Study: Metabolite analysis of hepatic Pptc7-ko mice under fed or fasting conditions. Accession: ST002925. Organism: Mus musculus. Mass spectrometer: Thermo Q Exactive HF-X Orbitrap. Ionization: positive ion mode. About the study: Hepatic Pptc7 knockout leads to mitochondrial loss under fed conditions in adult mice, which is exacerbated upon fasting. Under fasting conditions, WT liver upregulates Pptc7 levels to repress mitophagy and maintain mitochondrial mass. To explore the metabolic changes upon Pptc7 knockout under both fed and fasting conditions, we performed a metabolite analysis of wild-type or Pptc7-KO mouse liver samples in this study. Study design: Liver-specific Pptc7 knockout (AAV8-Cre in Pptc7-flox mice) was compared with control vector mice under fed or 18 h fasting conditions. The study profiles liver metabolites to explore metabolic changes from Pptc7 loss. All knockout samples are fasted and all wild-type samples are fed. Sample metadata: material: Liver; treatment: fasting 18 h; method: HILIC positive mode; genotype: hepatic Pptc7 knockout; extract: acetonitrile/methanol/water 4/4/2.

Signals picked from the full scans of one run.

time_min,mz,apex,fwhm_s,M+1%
8.67,103.1234,4.2e5,8,-
8.67,149.0631,3.8e5,4,-
8.67,184.0029,3.5e5,75,-
8.67,621.3336,3.4e5,5,32
8.68,199.0012,2.0e6,41,-
8.68,166.0513,1.4e6,65,-
8.68,597.3336,7.8e5,4,33
8.68,206.0274,6.7e5,39,-
8.68,207.0783,3.1e5,41,-
8.68,249.0015,3.0e5,37,-
8.69,216.1206,5.7e5,6,-
8.69,595.3177,3.7e5,4,25
8.70,164.0740,1.1e6,5,7
8.71,118.0978,3.1e5,3,-
8.73,555.1977,4.8e5,3,27
8.73,569.3022,3.0e5,5,-
8.74,206.0774,2.8e6,58,-
8.74,247.0039,2.1e6,37,14
8.74,329.0068,9.4e5,36,-
8.74,124.0871,7.6e5,8,7
8.75,202.1186,6.8e5,6,-
8.77,189.1345,3.4e5,4,-
8.78,154.0838,7.2e5,6,8
8.79,190.1550,3.4e5,6,-
8.82,105.9960,2.9e5,64,-
8.86,254.1362,3.0e6,5,11
8.86,133.0319,1.2e6,7,-
8.86,194.0223,9.0e5,7,-
8.86,265.1770,3.6e5,18,14
8.87,282.1197,1.2e6,4,11
8.87,102.0377,5.5e5,6,-
8.87,104.0533,3.7e5,7,-
8.88,130.0864,8.6e5,8,-
8.89,120.9664,5.4e5,19,-
8.90,206.0399,4.0e5,5,-
8.91,539.2203,2.9e5,4,-
8.94,162.0761,5.1e5,7,-
8.97,103.0871,1.0e6,5,-
8.98,304.0079,1.2e6,36,-
8.98,420.9705,1.0e6,33,12
8.98,804.5514,7.8e5,6,-
8.98,364.0164,7.3e5,37,-
8.98,426.9875,7.2e5,33,-
8.98,796.5248,5.1e5,9,48
8.98,502.9737,4.8e5,34,-
8.98,862.5543,4.5e5,8,46
8.98,433.0045,4.3e5,35,-
8.98,829.5549,4.2e5,8,-
8.98,360.9584,3.5e5,33,-
8.98,865.5280,3.1e5,4,47
8.99,344.9844,2.7e6,35,10
8.99,404.9931,5.8e5,34,-
9.00,508.9906,2.8e5,34,-
9.02,199.0390,5.9e5,50,-
9.02,178.0862,2.8e5,6,-
9.04,202.1550,3.1e6,7,11
9.04,166.0838,2.9e6,7,7
9.04,297.9910,9.7e5,34,-
9.04,379.9940,9.1e5,35,11
9.04,338.9674,6.9e5,36,-
9.04,225.0294,5.2e5,86,-
9.04,183.0615,4.1e5,56,-
9.04,486.9962,3.4e5,33,-
9.04,263.9850,3.4e5,37,-
9.05,143.1180,2.4e6,5,-
9.05,126.0916,1.6e6,5,7
9.05,276.1805,1.1e6,5,15
9.05,162.0138,7.2e5,5,-
9.07,223.0083,5.5e5,37,-
9.07,154.0839,3.6e5,7,-
9.07,124.0759,2.9e5,8,-
9.08,182.0317,2.3e6,59,5
9.08,167.1543,1.4e6,63,-
9.08,339.0176,9.9e5,36,-
9.08,278.9554,4.3e5,36,-
9.08,190.1550,4.1e5,5,-
9.08,322.9901,3.1e5,34,-
9.09,124.0871,7.3e5,17,-
9.09,128.9537,3.6e5,35,-
9.09,154.1339,3.0e5,45,-
9.10,117.1026,4.0e5,8,-
9.11,178.1438,4.6e5,6,-
9.12,101.0714,1.0e6,22,-
9.12,118.1228,6.8e5,6,-
9.12,188.1757,6.2e5,30,-
9.12,148.0969,5.5e5,6,-
9.13,225.2073,5.6e5,35,-
9.13,244.1115,4.5e5,4,-
9.14,265.1117,2.2e6,5,12
9.14,139.0179,1.0e6,59,-
9.14,185.0213,8.7e5,57,-
9.14,122.0715,7.0e5,5,-
9.14,263.0314,6.5e5,38,-
9.14,225.0719,4.3e5,52,-
9.14,157.0973,3.7e5,5,-
9.15,457.7605,3.2e5,5,84
9.16,117.7725,3.8e5,2,-
9.16,262.2012,3.2e5,5,-
9.17,140.0018,3.5e6,57,-
9.17,180.9784,1.2e6,58,6
9.17,686.1373,4.7e5,5,82
9.17,162.0137,3.6e5,4,-
9.17,402.0422,3.4e5,4,-
9.18,118.1695,1.9e6,6,-
9.18,251.1963,7.6e5,5,-
9.18,575.3109,7.0e5,4,41
9.18,320.0392,6.4e5,9,-
9.18,274.1645,5.4e5,2,-
9.18,217.1658,4.7e5,7,-
9.18,262.1876,3.5e5,2,-
9.18,244.0532,3.2e5,6,-
9.19,218.1499,8.3e5,4,-
9.19,382.1905,4.8e5,3,-
9.19,142.0747,3.5e5,4,-
9.19,117.4345,3.1e5,3,-
9.20,279.0628,1.0e6,8,-
9.20,203.0767,4.4e5,7,-
9.20,299.0604,4.1e5,7,-
9.20,184.0454,4.1e5,46,-
9.21,380.0602,1.5e6,7,13
9.21,141.0652,1.3e6,6,-
9.21,282.0798,1.0e6,7,-
9.21,304.0741,6.4e5,6,-
9.21,374.0432,5.8e5,7,-
9.21,294.2135,5.6e5,3,-
9.21,456.0466,5.0e5,7,-
9.21,276.0750,3.9e5,4,-
9.22,333.1330,3.0e6,5,18
9.22,222.0711,2.6e6,6,9
9.22,241.1032,1.5e6,6,14
9.22,415.1362,1.5e6,4,-
9.22,195.5992,1.3e6,4,-
9.22,157.5729,8.7e5,5,-
9.22,399.1586,6.3e5,3,-
9.22,355.1147,4.7e5,5,-
9.22,279.1289,4.7e5,4,-
9.22,263.0850,4.3e5,7,-
9.22,139.6632,4.3e5,7,-
9.22,254.1384,3.4e5,3,-
9.22,556.5151,3.1e5,3,-
9.23,298.0573,3.6e6,7,-
9.23,117.7727,1.7e6,6,-
9.23,200.0767,1.6e6,6,-
9.23,124.0243,6.2e5,58,-
9.23,339.1500,5.3e5,5,-
9.23,339.1375,5.2e5,5,-
9.23,222.1832,4.1e5,5,-
9.23,491.1217,3.6e5,5,-
9.23,358.0656,3.1e5,8,-
9.24,118.4013,1.7e6,4,-
9.24,117.7738,1.5e6,4,-
9.24,317.1557,7.9e5,4,-
9.24,132.1383,6.7e5,11,-
9.24,137.0597,4.6e5,5,-
9.24,140.4750,4.0e5,7,-
9.24,440.0688,3.1e5,8,-
9.25,74.0971,2.5e6,23,-
9.25,159.1128,7.6e5,6,-
9.25,102.0554,6.4e5,35,-
9.25,364.0826,4.9e5,8,-
9.25,180.0866,4.1e5,29,-
9.25,104.0708,3.6e5,7,-
9.25,386.0770,3.0e5,8,-
9.27,783.5688,3.5e5,5,-
9.28,200.0230,1.2e6,45,-
9.28,263.0610,4.5e5,14,-
9.28,808.5795,4.1e5,3,-
9.29,167.0485,2.0e6,58,-
9.30,166.0547,6.4e5,57,-
9.31,140.1754,3.5e5,4,-
9.32,105.1044,3.4e6,12,-
9.32,138.0550,2.8e6,4,7
9.32,344.9844,2.2e6,15,-
9.32,160.0369,8.9e5,5,-
9.32,271.9728,5.2e5,3,-
9.32,284.9722,4.8e5,27,-
9.32,426.9874,4.8e5,19,-
9.32,360.9581,4.2e5,3,-
9.32,103.5678,4.1e5,5,-
9.32,796.5235,3.7e5,5,-
9.32,183.0245,3.6e5,15,-
9.32,174.0136,3.4e5,9,-
9.32,258.1698,3.1e5,7,-
9.32,104.6512,3.0e5,5,-
9.32,139.9598,3.0e5,4,-
9.32,189.9698,2.9e5,5,-
9.33,380.2558,5.1e5,5,-
9.34,106.1115,2.2e6,11,-
9.34,279.0386,9.8e5,14,-
9.34,104.1277,5.1e5,11,-
9.34,404.9929,4.0e5,15,-
9.35,182.0255,2.8e5,53,-
9.36,780.5511,2.5e6,3,48
9.36,104.3681,2.1e6,6,-
9.36,103.8478,2.0e6,6,-
9.36,104.0400,1.2e6,8,-
9.36,828.5505,8.1e5,4,60
9.36,804.5502,7.4e5,10,73
9.36,364.0161,5.9e5,16,33
9.36,518.3220,4.7e5,3,-
